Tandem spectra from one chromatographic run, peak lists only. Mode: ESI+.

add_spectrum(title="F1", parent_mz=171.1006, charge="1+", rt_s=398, mz_array=np.array([55.055,69.034,69.070,83.086,84.960,93.070,95.086,97.065,99.044,107.085,109.101,111.081,125.096,130.967,135.117,153.091,153.127,171.100]), intensity_array=np.array([9,10,69,26,11,44,11,23,23,50,30,100,51,19,25,32,25,52]))

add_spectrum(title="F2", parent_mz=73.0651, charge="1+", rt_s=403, mz_array=np.array([55.055,56.050,56.458,60.265,63.316,66.916,73.065]), intensity_array=np.array([22,10,11,11,10,9,100]))

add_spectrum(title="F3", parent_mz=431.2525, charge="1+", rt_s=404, mz_array=np.array([130.065,140.070,251.118,269.128,270.131]), intensity_array=np.array([4,3,41,100,13]))

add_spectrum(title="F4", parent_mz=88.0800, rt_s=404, mz_array=np.array([56.966,60.081,70.066,72.045,88.076]), intensity_array=np.array([69,4,23,16,100]))

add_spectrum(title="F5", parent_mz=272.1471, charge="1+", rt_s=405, mz_array=np.array([130.065,154.064,167.073,172.099,194.096,195.099,196.114,207.068,212.107,213.110,222.091,223.094,225.128,238.099,240.101,241.105,253.123,272.147]), intensity_array=np.array([9,7,7,8,36,9,9,7,26,8,68,22,7,11,100,31,33,12]))

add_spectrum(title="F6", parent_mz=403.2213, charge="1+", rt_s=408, mz_array=np.array([103.039,130.065,140.070,196.099,223.122,251.118,252.122,269.128,270.130]), intensity_array=np.array([3,7,3,4,4,42,3,100,13]))

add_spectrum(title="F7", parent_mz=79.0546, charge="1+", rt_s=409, mz_array=np.array([50.638,53.295,56.965,57.204,59.547,61.011,63.998,79.055]), intensity_array=np.array([13,15,98,12,13,20,100,20]))

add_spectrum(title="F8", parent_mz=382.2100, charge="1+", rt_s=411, mz_array=np.array([130.065,223.123,236.095,238.086,251.118,252.121,269.128,270.131]), intensity_array=np.array([7,6,6,6,54,3,100,14]))

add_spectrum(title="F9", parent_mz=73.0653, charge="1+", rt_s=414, mz_array=np.array([50.567,55.055,56.050,58.714,59.307,69.446,73.065]), intensity_array=np.array([7,15,8,7,8,9,100]))

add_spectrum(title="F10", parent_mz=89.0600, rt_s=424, mz_array=np.array([56.965,61.029,72.045,72.081,89.060]), intensity_array=np.array([20,9,100,15,5]))

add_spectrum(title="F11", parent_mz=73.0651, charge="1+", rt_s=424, mz_array=np.array([50.637,52.199,55.055,56.050,56.965,62.476,62.692,73.065]), intensity_array=np.array([9,8,47,15,8,8,8,100]))

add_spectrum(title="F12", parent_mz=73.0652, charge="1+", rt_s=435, mz_array=np.array([50.638,51.564,54.785,55.055,56.050,60.263,71.319,71.343,73.065]), intensity_array=np.array([8,6,7,21,17,10,7,7,100]))

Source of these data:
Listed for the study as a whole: Bacteria, Fungi
Instrument: Q Exactive Plus
Preparation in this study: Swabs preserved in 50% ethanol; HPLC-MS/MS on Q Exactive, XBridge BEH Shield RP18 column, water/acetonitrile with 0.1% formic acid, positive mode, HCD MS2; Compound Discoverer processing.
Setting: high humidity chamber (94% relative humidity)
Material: building material coupon swab
Title: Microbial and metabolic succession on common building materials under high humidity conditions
